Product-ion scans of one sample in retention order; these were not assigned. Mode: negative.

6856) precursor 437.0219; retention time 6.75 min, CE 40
78.9578 / 13;
92.9945 / 15;
146.9593 / 13;
164.9262 / 32;
178.9919 / 13;
216.9892 / 18;
240.9881 / 29;
252.9884 / 45;
264.9904 / 18;
266.9859 / 33;
268.2371 / 19;
271.0007 / 11;
272.9950 / 44;
288.9906 / 39;
290.9850 / 51;
293.0000 / 20;
300.9898 / 16;
302.9878 / 33;
304.9817 / 17;
306.9814 / 18;
308.9926 / 23;
310.9939 / 11;
313.0092 / 16;
316.9850 / 33;
326.9860 / 35;
328.9872 / 20;
330.9845 / 21;
332.9757 / 18;
336.9882 / 42;
340.9818 / 16;
352.9840 / 21;
356.9883 / 63;
376.9813 / 100;
388.9849 / 12;
396.9904 / 88;
416.9878 / 91

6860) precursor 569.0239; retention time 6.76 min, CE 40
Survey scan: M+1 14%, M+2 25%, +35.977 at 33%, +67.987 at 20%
78.9575 / 11;
92.9942 / 17;
116.9275 / 16;
140.0495 / 11;
146.9866 / 19;
186.9978 / 10;
204.9896 / 14;
218.1941 / 32;
218.2202 / 74;
264.9891 / 18;
288.9878 / 15;
296.9948 / 11;
314.9875 / 34;
319.0021 / 12;
328.9825 / 13;
362.9881 / 12;
364.9826 / 100;
378.9824 / 13;
384.9871 / 55;
404.9982 / 38;
408.9821 / 14;
424.9993 / 34;
488.9868 / 13;
508.9979 / 15;
526.8248 / 12;
549.0057 / 20

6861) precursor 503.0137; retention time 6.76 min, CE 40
68.9944 / 38;
92.9944 / 31;
190.9922 / 19;
202.9938 / 26;
204.9869 / 23;
216.9890 / 37;
219.7477 / 19;
240.9887 / 29;
252.9889 / 27;
267.2326 / 100;
288.9901 / 27;
290.9855 / 46;
318.9792 / 23;
324.9823 / 21;
326.9874 / 71;
330.9932 / 28;
338.9897 / 44;
354.9812 / 37;
358.9877 / 27;
362.9869 / 54;
374.9888 / 39;
376.9851 / 34;
378.9874 / 44;
382.9893 / 55;
398.9866 / 23;
402.9830 / 46;
416.9951 / 28;
422.9945 / 48;
435.2517 / 43;
442.9893 / 74;
462.9942 / 43;
483.0030 / 75

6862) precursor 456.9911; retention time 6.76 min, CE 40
68.9946 / 8;
78.9578 / 100;
92.9945 / 7;
96.9684 / 9;
174.9543 / 7;
223.1031 / 18;
240.9893 / 12;
252.9895 / 13;
264.9896 / 10;
266.9871 / 8;
276.9898 / 6;
278.9878 / 9;
287.2224 / 8;
288.2255 / 27;
288.9904 / 20;
290.9868 / 14;
300.9896 / 11;
302.9855 / 11;
308.9963 / 7;
318.9811 / 8;
326.9856 / 28;
328.9835 / 7;
330.9826 / 8;
336.9906 / 20;
340.9851 / 9;
346.9895 / 9;
350.9898 / 8;
356.9940 / 18;
368.9806 / 11;
376.9814 / 53;
388.9874 / 9;
396.9870 / 42;
416.9872 / 35;
436.9881 / 43

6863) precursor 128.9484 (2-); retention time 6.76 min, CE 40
52.3800 / 5;
57.1295 / 5;
60.5030 / 6;
61.9871 / 43;
85.0283 / 8;
98.9380 / 24;
99.9246 / 6;
107.8173 / 5;
113.9249 / 100;
140.5773 / 5;
150.6687 / 6;
188.1918 / 6;
218.1386 / 64

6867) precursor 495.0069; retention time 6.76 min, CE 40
51.9519 / 4;
78.9579 / 11;
98.1074 / 4;
112.9846 / 13;
130.9934 / 4;
152.9949 / 13;
222.9604 / 5;
252.9886 / 4;
266.9857 / 4;
267.1967 / 100;
267.2318 / 9;
276.9894 / 4;
288.9883 / 5;
290.9502 / 7;
302.9889 / 6;
314.9857 / 5;
318.9844 / 5;
322.9948 / 5;
326.9889 / 7;
330.9807 / 5;
338.9859 / 7;
340.9836 / 7;
350.9867 / 6;
354.9891 / 4;
358.9908 / 4;
366.9846 / 5;
368.9830 / 6;
370.9921 / 5;
374.9881 / 11;
386.9955 / 5;
394.9944 / 13;
410.9964 / 4;
414.9824 / 18;
434.9861 / 17;
454.9875 / 18;
474.9900 / 16

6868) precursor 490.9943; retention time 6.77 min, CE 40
68.9947 / 12;
112.9843 / 13;
186.9992 / 11;
238.9926 / 14;
240.9879 / 13;
262.9946 / 11;
266.9877 / 11;
274.9914 / 12;
276.9869 / 17;
278.9850 / 11;
296.9952 / 11;
302.9847 / 14;
304.9837 / 14;
312.9872 / 11;
314.9880 / 29;
316.9839 / 16;
318.9819 / 13;
324.9901 / 16;
326.9877 / 17;
342.9818 / 24;
350.9887 / 19;
352.9871 / 12;
362.9898 / 20;
364.9849 / 29;
366.9818 / 41;
370.9849 / 16;
382.9910 / 15;
385.0018 / 11;
386.9914 / 31;
390.9806 / 21;
402.9854 / 17;
411.0005 / 28;
430.9949 / 39;
450.9915 / 49;
470.9991 / 55;
490.9945 / 100

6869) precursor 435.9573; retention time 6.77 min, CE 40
64.9691 / 3;
78.9578 / 7;
79.9561 / 14;
96.9590 / 8;
110.9842 / 5;
167.0106 / 7;
171.1383 / 12;
218.0328 / 31;
218.9855 / 9;
267.2326 / 100;
268.2370 / 15;
290.9864 / 6;
311.9742 / 63;
313.0102 / 4;
356.9907 / 3;
368.1840 / 4;
375.9931 / 4;
376.9886 / 8;
396.9961 / 4;
416.9945 / 5;
423.9331 / 3;
435.9534 / 45

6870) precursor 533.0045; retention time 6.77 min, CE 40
78.9578 / 9;
90.9324 / 5;
92.9947 / 5;
116.9946 / 5;
127.1119 / 4;
192.9277 / 4;
238.9910 / 5;
252.9901 / 5;
264.9911 / 5;
266.9831 / 4;
267.1962 / 100;
268.1998 / 39;
288.9912 / 10;
290.9853 / 7;
296.2688 / 9;
302.9853 / 7;
308.9966 / 9;
314.9882 / 5;
326.9890 / 5;
329.0014 / 10;
336.9953 / 6;
340.9851 / 6;
342.9931 / 5;
349.0088 / 8;
368.9750 / 7;
369.0196 / 5;
388.9807 / 4;
412.9925 / 4;
432.9938 / 12;
452.9935 / 10;
464.2371 / 34;
465.2418 / 21;
472.9964 / 11;
493.0034 / 7;
513.0024 / 11;
533.0020 / 20

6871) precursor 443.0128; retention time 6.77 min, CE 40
92.9944 / 16;
102.9553 / 80;
112.9842 / 32;
164.9952 / 12;
170.9432 / 18;
217.7826 / 100;
217.8092 / 26;
226.9920 / 15;
238.9311 / 47;
239.1302 / 12;
247.1125 / 11;
266.9870 / 19;
272.9946 / 12;
276.9880 / 20;
278.9843 / 11;
288.9903 / 14;
290.9866 / 25;
296.9997 / 12;
306.9802 / 19;
314.9838 / 61;
318.9820 / 20;
322.9972 / 19;
326.9862 / 17;
334.9931 / 19;
336.9908 / 13;
338.9834 / 12;
342.9767 / 55;
352.9835 / 18;
353.9915 / 11;
354.9801 / 15;
356.9800 / 21;
362.9851 / 56;
374.9900 / 18;
382.9889 / 60;
402.9789 / 93;
422.9924 / 85

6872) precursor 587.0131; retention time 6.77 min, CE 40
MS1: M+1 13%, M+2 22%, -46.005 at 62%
50.9826 / 11;
192.9904 / 16;
197.0009 / 15;
211.7841 / 14;
218.0455 / 42;
218.0715 / 100;
252.9854 / 14;
254.9898 / 11;
264.9884 / 14;
270.9985 / 18;
281.7856 / 13;
294.9972 / 16;
314.9844 / 18;
334.9915 / 14;
352.9822 / 17;
362.9933 / 15;
398.9856 / 21;
402.9731 / 58;
422.9871 / 37;
442.9940 / 37;
463.0013 / 30;
483.9499 / 13;
526.9979 / 19;
546.9948 / 20;
567.0050 / 23;
587.0216 / 51

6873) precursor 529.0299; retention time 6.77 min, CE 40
92.9945 / 32;
112.9846 / 26;
204.9882 / 28;
216.9887 / 29;
220.9222 / 100;
240.9895 / 31;
276.9886 / 60;
285.0134 / 26;
290.9869 / 34;
292.9853 / 26;
296.9947 / 44;
300.9890 / 28;
302.9868 / 39;
305.0215 / 27;
312.9917 / 28;
314.9873 / 62;
324.9899 / 42;
332.9981 / 37;
340.9858 / 31;
344.9946 / 46;
352.9826 / 39;
360.9919 / 31;
362.9864 / 31;
364.9870 / 87;
380.9891 / 31;
385.0000 / 40;
388.9852 / 47;
400.9883 / 48;
402.9830 / 44;
428.9892 / 44;
442.7930 / 25;
448.9951 / 73;
468.9961 / 73;
480.2015 / 26;
489.0061 / 66;
509.0078 / 73

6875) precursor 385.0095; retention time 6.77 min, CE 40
112.9844 / 100;
180.9722 / 13;
216.9890 / 2;
240.9895 / 2;
248.9599 / 12;
266.9864 / 2;
276.9870 / 3;
278.9854 / 6;
296.9957 / 2;
304.9861 / 2;
316.9796 / 3;
324.9897 / 5;
344.9747 / 7;
364.9797 / 9

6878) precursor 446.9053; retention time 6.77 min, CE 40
92.9949 / 4;
112.9842 / 6;
115.9195 / 4;
118.9650 / 4;
146.9599 / 54;
174.9551 / 100;
216.9895 / 4;
218.0431 / 34;
240.9895 / 3;
242.9431 / 44;
252.9888 / 5;
262.9926 / 3;
266.9870 / 5;
272.9988 / 3;
283.0003 / 5;
288.9905 / 4;
290.9875 / 12;
298.9918 / 5;
300.9906 / 5;
302.9875 / 9;
310.9319 / 7;
318.9792 / 3;
320.9988 / 3;
323.0096 / 4;
326.9882 / 8;
338.9870 / 12;
340.9850 / 12;
346.9781 / 5;
358.9929 / 5;
366.9885 / 12;
376.9850 / 5;
378.9855 / 4;
386.9922 / 12;
398.9925 / 3;
406.9848 / 18;
426.9821 / 19

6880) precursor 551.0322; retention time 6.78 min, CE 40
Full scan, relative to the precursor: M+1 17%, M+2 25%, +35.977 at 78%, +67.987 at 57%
78.9578 / 12;
92.9941 / 10;
118.1405 / 11;
206.8110 / 9;
218.2592 / 100;
218.7495 / 10;
224.9956 / 9;
264.9887 / 13;
276.9884 / 18;
288.9909 / 13;
290.9863 / 14;
292.9814 / 11;
302.9973 / 10;
326.9861 / 68;
338.9850 / 11;
340.9819 / 21;
346.9915 / 62;
366.9979 / 47;
371.9344 / 10;
380.9895 / 13;
387.0044 / 36;
390.9851 / 13;
407.0123 / 29;
426.9795 / 13;
430.6680 / 10;
430.9954 / 16;
450.9817 / 18;
470.9931 / 16;
479.0629 / 9;
491.0023 / 25;
511.0038 / 27;
531.0078 / 28

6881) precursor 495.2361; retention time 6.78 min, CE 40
78.9578 / 6;
86.9853 / 3;
92.9942 / 3;
112.9846 / 8;
152.9952 / 10;
178.9912 / 3;
218.2598 / 9;
246.9984 / 4;
252.9874 / 3;
264.9914 / 3;
267.1966 / 100;
267.2315 / 6;
288.9873 / 3;
290.9510 / 4;
290.9850 / 5;
298.9915 / 3;
300.9885 / 3;
302.9863 / 8;
324.9904 / 3;
326.9881 / 5;
330.9806 / 4;
345.9842 / 3;
350.9873 / 7;
354.9840 / 5;
364.9849 / 3;
370.9921 / 3;
374.9919 / 7;
388.9858 / 4;
393.2557 / 3;
394.9916 / 5;
414.9792 / 14;
428.1752 / 3;
434.9900 / 13;
454.9873 / 13;
474.9937 / 13;
495.2348 / 46

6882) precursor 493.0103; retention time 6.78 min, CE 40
68.9946 / 22;
78.9579 / 21;
112.9843 / 23;
119.9742 / 18;
150.1581 / 17;
152.9954 / 42;
165.9611 / 18;
202.9949 / 16;
216.9880 / 18;
218.0809 / 93;
218.1077 / 84;
227.2014 / 22;
228.9888 / 18;
252.9895 / 17;
267.2313 / 40;
270.9233 / 18;
276.9884 / 24;
278.9848 / 26;
288.9903 / 45;
304.9864 / 18;
314.9876 / 25;
316.9860 / 27;
324.9902 / 30;
326.9863 / 49;
342.9797 / 15;
344.9410 / 100;
344.9868 / 15;
352.9835 / 18;
364.9851 / 50;
372.9902 / 29;
385.0039 / 18;
392.9832 / 57;
412.9917 / 59;
432.9927 / 62;
452.9965 / 73;
472.9981 / 66

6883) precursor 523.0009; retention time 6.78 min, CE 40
78.9578 / 13;
92.9943 / 11;
112.9844 / 19;
114.9974 / 9;
128.9956 / 9;
152.9945 / 9;
202.9912 / 10;
218.0403 / 100;
240.9886 / 12;
267.1958 / 12;
287.2234 / 19;
288.9906 / 10;
290.9868 / 15;
295.2634 / 18;
302.9877 / 9;
304.9809 / 10;
308.9991 / 10;
309.9850 / 20;
326.9850 / 19;
328.9839 / 15;
354.9842 / 13;
364.9835 / 13;
374.9915 / 12;
376.9850 / 18;
378.9754 / 40;
382.9931 / 11;
398.9916 / 25;
402.9828 / 13;
418.9903 / 23;
422.9972 / 11;
442.9882 / 18;
455.2422 / 13;
462.9821 / 18;
482.9972 / 29;
503.0049 / 26;
522.9961 / 65

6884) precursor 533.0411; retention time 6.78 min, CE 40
78.9578 / 19;
90.9325 / 10;
146.9221 / 10;
178.9912 / 10;
192.9292 / 10;
219.9987 / 39;
267.1969 / 75;
268.2000 / 100;
269.2129 / 13;
272.9954 / 12;
288.9909 / 25;
290.9870 / 14;
302.9875 / 19;
308.9942 / 34;
314.9852 / 9;
322.9940 / 10;
324.9890 / 10;
326.9856 / 15;
329.0004 / 23;
338.9868 / 15;
340.9840 / 26;
349.0088 / 19;
368.9785 / 30;
369.0220 / 11;
392.9838 / 10;
408.9893 / 18;
412.9876 / 15;
428.9964 / 10;
432.9879 / 14;
448.9985 / 10;
452.9928 / 25;
464.2417 / 19;
465.2428 / 79;
473.0009 / 21;
493.0072 / 28;
513.0045 / 22

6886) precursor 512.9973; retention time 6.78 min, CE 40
78.9578 / 33;
92.9942 / 4;
96.9686 / 4;
104.9527 / 7;
112.9843 / 4;
152.9947 / 44;
170.9865 / 4;
218.1125 / 5;
218.1500 / 12;
224.8281 / 5;
240.9286 / 5;
240.9897 / 6;
252.9886 / 5;
264.9891 / 6;
267.2329 / 100;
268.2361 / 25;
276.9892 / 4;
288.9897 / 7;
290.9857 / 5;
302.9837 / 4;
308.9955 / 6;
324.9892 / 5;
326.9858 / 5;
340.9820 / 6;
344.9983 / 4;
349.0001 / 5;
364.9854 / 6;
368.9782 / 6;
392.9906 / 9;
412.9934 / 10;
429.0016 / 4;
432.9937 / 5;
452.9883 / 11;
472.9999 / 12;
492.9950 / 14;
512.9968 / 25

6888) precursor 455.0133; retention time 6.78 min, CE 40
59.9941 / 7;
68.9946 / 10;
78.9576 / 38;
110.9839 / 8;
112.9838 / 18;
116.9949 / 8;
190.9914 / 9;
202.9927 / 12;
240.9887 / 21;
252.9913 / 8;
269.2130 / 11;
270.9983 / 9;
278.9870 / 15;
285.2094 / 8;
287.2222 / 100;
288.9869 / 17;
290.9844 / 56;
302.9862 / 9;
304.9823 / 14;
306.9808 / 7;
307.0011 / 7;
310.9911 / 35;
326.9843 / 43;
328.9840 / 24;
330.9976 / 22;
346.9922 / 16;
351.0013 / 14;
354.9775 / 40;
364.9816 / 13;
366.9880 / 7;
368.9717 / 11;
374.9860 / 48;
386.9893 / 10;
394.9850 / 42;
414.9886 / 54;
434.9968 / 57

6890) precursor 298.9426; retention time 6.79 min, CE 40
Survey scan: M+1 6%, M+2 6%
78.9579 / 2;
79.9561 / 21;
82.9596 / 1;
87.0443 / 1;
92.9946 / 2;
94.9236 / 1;
98.9544 / 9;
115.9196 / 1;
116.9945 / 4;
152.9948 / 3;
154.9913 / 3;
164.9941 / 1;
166.9917 / 2;
170.9860 / 1;
182.9867 / 1;
187.9409 / 1;
190.9921 / 4;
194.9863 / 1;
202.9920 / 2;
204.9884 / 4;
210.9985 / 2;
218.9865 / 4;
222.9987 / 1;
228.9893 / 2;
230.9850 / 1;
231.9302 / 1;
232.9838 / 3;
238.9922 / 7;
239.0155 / 1;
248.9957 / 3;
250.9939 / 4;
259.0013 / 7;
267.2324 / 1;
278.9829 / 29;
282.9940 / 1;
298.9427 / 100

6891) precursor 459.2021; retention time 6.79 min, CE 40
75.0580 / 18;
119.8431 / 17;
174.9544 / 18;
202.9933 / 21;
204.9874 / 17;
219.7680 / 79;
219.7941 / 36;
246.9969 / 22;
250.9937 / 24;
252.9883 / 27;
264.9901 / 53;
266.9844 / 19;
282.9990 / 24;
288.9889 / 22;
292.9853 / 21;
302.9863 / 72;
308.9933 / 18;
310.9962 / 25;
319.0009 / 25;
330.9807 / 36;
332.9938 / 17;
338.9888 / 62;
350.9855 / 62;
351.6772 / 17;
352.9797 / 75;
354.9817 / 57;
358.9871 / 82;
370.9937 / 22;
374.9911 / 25;
378.9839 / 91;
390.9848 / 20;
398.9954 / 88;
418.9757 / 85;
438.9920 / 100

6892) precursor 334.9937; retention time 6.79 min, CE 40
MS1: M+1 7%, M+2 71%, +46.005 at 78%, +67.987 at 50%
92.9946 / 6;
99.9247 / 4;
100.9325 / 23;
102.9473 / 6;
108.9896 / 6;
115.9195 / 64;
116.9949 / 6;
130.9430 / 66;
170.9864 / 10;
178.9916 / 14;
190.9931 / 5;
198.8653 / 5;
198.9298 / 7;
207.0065 / 6;
210.9977 / 7;
216.9890 / 15;
219.8597 / 33;
226.9917 / 17;
228.9893 / 33;
240.9897 / 9;
244.9836 / 10;
246.9985 / 14;
248.9923 / 5;
254.9854 / 9;
264.2711 / 5;
264.9882 / 11;
266.9845 / 54;
268.9836 / 7;
274.9941 / 23;
286.9944 / 6;
294.9773 / 81;
295.9831 / 5;
306.9818 / 10;
314.9836 / 92;
315.9902 / 6;
334.9923 / 100

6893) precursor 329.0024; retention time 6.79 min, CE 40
68.9946 / 7;
89.9243 / 9;
90.9322 / 95;
99.9246 / 13;
100.9323 / 12;
102.9325 / 8;
115.9195 / 38;
116.9945 / 12;
146.9225 / 53;
181.0080 / 7;
192.9276 / 41;
202.9923 / 12;
216.9884 / 9;
219.7488 / 51;
228.9902 / 8;
230.9819 / 8;
240.9883 / 82;
248.9027 / 14;
248.9957 / 11;
252.9886 / 11;
260.9001 / 11;
260.9965 / 23;
268.9829 / 79;
269.0083 / 7;
278.9872 / 17;
280.9817 / 12;
288.9874 / 100;
289.1442 / 8;
289.9944 / 9;
308.9960 / 84

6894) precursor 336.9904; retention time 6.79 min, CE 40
67.0974 / 3;
92.9944 / 10;
116.9945 / 13;
128.9949 / 4;
130.9916 / 5;
154.9913 / 14;
158.9868 / 5;
172.8847 / 12;
173.0015 / 4;
181.0418 / 3;
188.9940 / 5;
190.9917 / 4;
200.8806 / 18;
204.9886 / 13;
209.0021 / 4;
216.9878 / 5;
219.2054 / 9;
219.2324 / 20;
220.9834 / 10;
226.9920 / 4;
228.9883 / 16;
240.9879 / 12;
248.9941 / 9;
252.9876 / 8;
256.9846 / 15;
266.9853 / 40;
268.8681 / 8;
268.9821 / 19;
270.9802 / 10;
276.9873 / 36;
288.9886 / 12;
296.9957 / 53;
316.9796 / 84;
336.9879 / 100

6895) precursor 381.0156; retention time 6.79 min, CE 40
68.9946 / 3;
78.9577 / 8;
116.9949 / 7;
127.1092 / 4;
140.9939 / 5;
152.9950 / 13;
164.9956 / 4;
174.9555 / 8;
178.9919 / 7;
180.9886 / 4;
210.9152 / 4;
216.9885 / 10;
217.7622 / 31;
222.9991 / 4;
226.9920 / 5;
228.9892 / 8;
244.9838 / 9;
252.9863 / 16;
264.9879 / 16;
266.9857 / 16;
272.9942 / 8;
274.9941 / 4;
280.9848 / 13;
290.9862 / 31;
292.9856 / 12;
294.9810 / 9;
300.9866 / 26;
312.9890 / 11;
314.9861 / 9;
316.9853 / 6;
320.9940 / 28;
335.1169 / 4;
340.9806 / 100;
341.9872 / 4;
352.9817 / 5;
360.9873 / 49

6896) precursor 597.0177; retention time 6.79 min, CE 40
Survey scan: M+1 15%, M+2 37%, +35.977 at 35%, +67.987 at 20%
52.9834 / 14;
92.9944 / 21;
146.9865 / 20;
219.8322 / 100;
276.9909 / 22;
301.1003 / 19;
312.9893 / 19;
314.9844 / 30;
326.9843 / 34;
332.9967 / 35;
353.0028 / 37;
364.9845 / 34;
373.0051 / 40;
392.9743 / 23;
413.0296 / 25;
432.9926 / 23;
452.9964 / 25;
457.0023 / 16;
557.0052 / 21;
577.0189 / 24;
597.0194 / 56

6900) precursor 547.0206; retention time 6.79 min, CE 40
68.9947 / 24;
78.9580 / 30;
206.8968 / 100;
221.2188 / 98;
221.2407 / 25;
228.9852 / 26;
264.9891 / 47;
274.8850 / 60;
276.9877 / 46;
282.9992 / 44;
290.9865 / 38;
303.0041 / 30;
314.9864 / 96;
316.9971 / 23;
323.0079 / 36;
330.9803 / 38;
338.9921 / 25;
342.8733 / 47;
342.9785 / 53;
350.9853 / 36;
362.9883 / 68;
378.9826 / 29;
382.9898 / 50;
398.9826 / 29;
400.9888 / 38;
402.9957 / 43;
418.9832 / 24;
423.0027 / 51;
426.9865 / 69;
443.0039 / 25;
446.9899 / 45;
466.9999 / 35;
487.0005 / 49;
506.9999 / 63;
527.0093 / 70;
547.0126 / 93

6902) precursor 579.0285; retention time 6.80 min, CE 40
68.9949 / 16;
78.9578 / 25;
92.9949 / 13;
102.9554 / 88;
112.9843 / 39;
116.9953 / 15;
146.9857 / 13;
152.9950 / 23;
218.0352 / 47;
218.0613 / 100;
231.9245 / 13;
238.9314 / 39;
264.9916 / 13;
276.9882 / 25;
290.9869 / 18;
306.9206 / 25;
315.0057 / 24;
324.9932 / 19;
326.9868 / 53;
328.9986 / 17;
335.0118 / 21;
340.9809 / 19;
354.9801 / 28;
362.9870 / 18;
364.9830 / 20;
374.9862 / 24;
394.9914 / 35;
414.9859 / 15;
435.0020 / 30;
438.9762 / 19;
458.9926 / 16;
475.0113 / 16;
478.9950 / 18;
499.0062 / 20;
559.0106 / 24

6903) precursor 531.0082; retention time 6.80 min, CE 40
68.9946 / 10;
78.9579 / 6;
92.9946 / 7;
112.9844 / 8;
116.9944 / 7;
146.9375 / 8;
216.9881 / 6;
267.1971 / 19;
276.9890 / 8;
290.9870 / 13;
295.2636 / 100;
296.9962 / 8;
314.9863 / 9;
317.0504 / 6;
322.9911 / 12;
326.9870 / 21;
338.9872 / 8;
340.9822 / 9;
344.9966 / 9;
346.9941 / 16;
350.9859 / 9;
362.9902 / 7;
364.9861 / 7;
366.9991 / 16;
378.9853 / 6;
382.9908 / 11;
387.0035 / 11;
410.9862 / 9;
430.9895 / 17;
450.9924 / 18;
463.2829 / 32;
464.2446 / 8;
470.9923 / 15;
491.0003 / 21;
511.0110 / 17;
531.0033 / 32

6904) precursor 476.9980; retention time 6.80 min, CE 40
81.0325 / 10;
146.9862 / 11;
190.9919 / 10;
216.9910 / 9;
218.2241 / 66;
218.2510 / 40;
230.9857 / 10;
240.9875 / 12;
242.9845 / 11;
249.0032 / 9;
252.9855 / 13;
264.9877 / 15;
266.9867 / 12;
288.9891 / 23;
300.9904 / 19;
302.9862 / 31;
308.9985 / 10;
312.9881 / 13;
318.9809 / 11;
320.9955 / 14;
326.9862 / 24;
328.9834 / 15;
330.9818 / 19;
332.9958 / 17;
350.9876 / 15;
356.9957 / 16;
368.9797 / 16;
376.9815 / 68;
388.9825 / 30;
396.9875 / 50;
416.9864 / 50;
436.9825 / 47;
456.9952 / 65;
476.9981 / 100

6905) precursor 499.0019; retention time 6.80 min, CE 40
92.9949 / 16;
112.9843 / 26;
130.9929 / 16;
158.9771 / 26;
202.9928 / 13;
204.9887 / 14;
216.9879 / 19;
219.1390 / 100;
240.9867 / 15;
247.0007 / 13;
264.9896 / 26;
290.9850 / 28;
294.9997 / 13;
302.9861 / 28;
304.8540 / 13;
314.9838 / 63;
330.9940 / 16;
332.9952 / 16;
334.9909 / 38;
340.9831 / 19;
350.9868 / 24;
352.9847 / 36;
354.9897 / 27;
358.9944 / 19;
370.9895 / 16;
375.0024 / 23;
378.9853 / 27;
390.9889 / 16;
391.8643 / 15;
398.9864 / 22;
409.0005 / 12;
418.9854 / 41;
438.9936 / 49;
458.9973 / 51;
478.9961 / 43;
499.0012 / 77

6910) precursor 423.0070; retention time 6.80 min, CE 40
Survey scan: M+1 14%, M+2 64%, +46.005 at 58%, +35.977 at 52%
78.9578 / 26;
92.9945 / 13;
116.9940 / 9;
152.9951 / 27;
160.9666 / 9;
167.0098 / 11;
206.8926 / 10;
217.7757 / 91;
217.8020 / 24;
226.9903 / 13;
242.9855 / 13;
247.0005 / 12;
254.9880 / 11;
255.2315 / 20;
264.9901 / 15;
266.9840 / 19;
274.9940 / 16;
276.9893 / 17;
278.9856 / 68;
290.9862 / 14;
292.9844 / 22;
296.9957 / 13;
298.9930 / 35;
314.9837 / 76;
316.9835 / 33;
318.9973 / 31;
334.9956 / 14;
342.9787 / 64;
354.9907 / 15;
362.9839 / 78;
382.9913 / 82;
402.9913 / 100

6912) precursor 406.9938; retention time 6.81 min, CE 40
78.9577 / 13;
92.9945 / 10;
130.9913 / 7;
152.9949 / 24;
166.9913 / 7;
174.8772 / 12;
202.9920 / 7;
204.9887 / 11;
214.9922 / 8;
216.9889 / 9;
238.9921 / 11;
240.9890 / 13;
250.9919 / 9;
252.9894 / 16;
266.9856 / 13;
268.9835 / 8;
276.9885 / 17;
278.9840 / 12;
280.9835 / 8;
286.9922 / 15;
287.9810 / 7;
290.9833 / 35;
296.9948 / 7;
302.9824 / 12;
306.9983 / 7;
316.9840 / 14;
318.9815 / 23;
322.9914 / 8;
326.9826 / 55;
338.8752 / 11;
338.9870 / 22;
340.9838 / 8;
346.9899 / 56;
366.9782 / 76;
386.9868 / 80;
406.9951 / 100

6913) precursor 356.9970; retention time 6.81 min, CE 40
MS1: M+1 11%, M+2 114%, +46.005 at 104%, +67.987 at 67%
78.9578 / 5;
92.9943 / 15;
103.9185 / 6;
112.9841 / 7;
116.9944 / 13;
123.8646 / 5;
154.9913 / 8;
185.0379 / 6;
190.9906 / 8;
192.9888 / 7;
202.9920 / 10;
204.9886 / 8;
218.9286 / 35;
228.9904 / 6;
240.9879 / 33;
246.9972 / 6;
248.9953 / 6;
250.8646 / 5;
252.9880 / 9;
257.0053 / 9;
266.9857 / 61;
268.9831 / 36;
272.9984 / 7;
276.9868 / 34;
286.9931 / 5;
288.9886 / 27;
290.9854 / 29;
296.9962 / 32;
297.2328 / 6;
306.9787 / 6;
308.9957 / 7;
316.9804 / 100;
317.9907 / 6;
328.9821 / 9;
336.9881 / 73

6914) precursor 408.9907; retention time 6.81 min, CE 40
72.9920 / 5;
78.9578 / 7;
92.9948 / 5;
98.1279 / 5;
116.9945 / 5;
152.9951 / 4;
190.9918 / 5;
216.0792 / 5;
216.9897 / 8;
219.1967 / 34;
224.8750 / 5;
241.1812 / 12;
252.9898 / 13;
254.9845 / 5;
264.9913 / 10;
272.9946 / 7;
278.9901 / 5;
288.9881 / 10;
290.9860 / 12;
292.9859 / 5;
300.9908 / 18;
302.9851 / 26;
304.9846 / 19;
308.9925 / 14;
318.9826 / 5;
320.9952 / 13;
322.9868 / 7;
324.9939 / 6;
328.9877 / 24;
340.9796 / 27;
348.9900 / 22;
368.9823 / 44;
388.9795 / 46;
389.1174 / 5;
408.9865 / 100

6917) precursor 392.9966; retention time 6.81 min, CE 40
62.0101 / 5;
68.9945 / 12;
78.9576 / 5;
92.9944 / 10;
112.9842 / 8;
115.9196 / 12;
121.0276 / 8;
130.9426 / 5;
140.9951 / 6;
192.9881 / 12;
202.9910 / 6;
216.9896 / 16;
225.1871 / 6;
226.9919 / 7;
228.9882 / 14;
240.9888 / 15;
242.9881 / 6;
246.9960 / 7;
257.1537 / 18;
264.9884 / 44;
266.9840 / 26;
276.9887 / 16;
278.9853 / 10;
284.9944 / 21;
288.9893 / 9;
292.9825 / 30;
302.9859 / 21;
304.9836 / 15;
306.9810 / 20;
312.9886 / 39;
324.9909 / 8;
326.9857 / 11;
332.9971 / 54;
352.9806 / 100;
364.9839 / 9;
372.9866 / 78

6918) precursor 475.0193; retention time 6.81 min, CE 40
76.0223 / 16;
92.9943 / 17;
240.9889 / 26;
258.9974 / 18;
288.9895 / 34;
290.9863 / 16;
302.9832 / 24;
318.9820 / 22;
326.9851 / 44;
328.9822 / 19;
346.9944 / 22;
350.9899 / 17;
354.9832 / 44;
364.9823 / 20;
374.9891 / 59;
390.9876 / 15;
394.9966 / 52;
406.9813 / 20;
414.9782 / 100;
431.1736 / 14;
434.9841 / 86;
454.9866 / 83

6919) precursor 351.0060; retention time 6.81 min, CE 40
92.9945 / 7;
112.9841 / 7;
116.9946 / 11;
166.9912 / 9;
178.9920 / 10;
194.9867 / 9;
204.9892 / 13;
206.9866 / 8;
214.9926 / 10;
216.9893 / 25;
226.9930 / 13;
234.9991 / 8;
240.9893 / 18;
242.9864 / 8;
244.9837 / 17;
246.9987 / 13;
250.9918 / 11;
254.9854 / 8;
262.9937 / 21;
264.9901 / 21;
266.9864 / 21;
271.0004 / 13;
282.9782 / 8;
283.0026 / 10;
290.9841 / 100;
300.9897 / 9;
302.9841 / 51;
303.9922 / 7;
305.1739 / 8;
310.9928 / 59;
330.9900 / 63

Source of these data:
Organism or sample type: Edwardsiella tarda
Instrument: Agilent 6470A
This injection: strain: ATCC 15947; time: 5 h; material: Bacterial cells; treatment: exogenous L-arginine; medium: M9 minimal medium; chromatography: Normal phase; Agilent ZORBAX Eclipse Plus C18 (100 x 2.1 mm, 3.5 µm)
Project: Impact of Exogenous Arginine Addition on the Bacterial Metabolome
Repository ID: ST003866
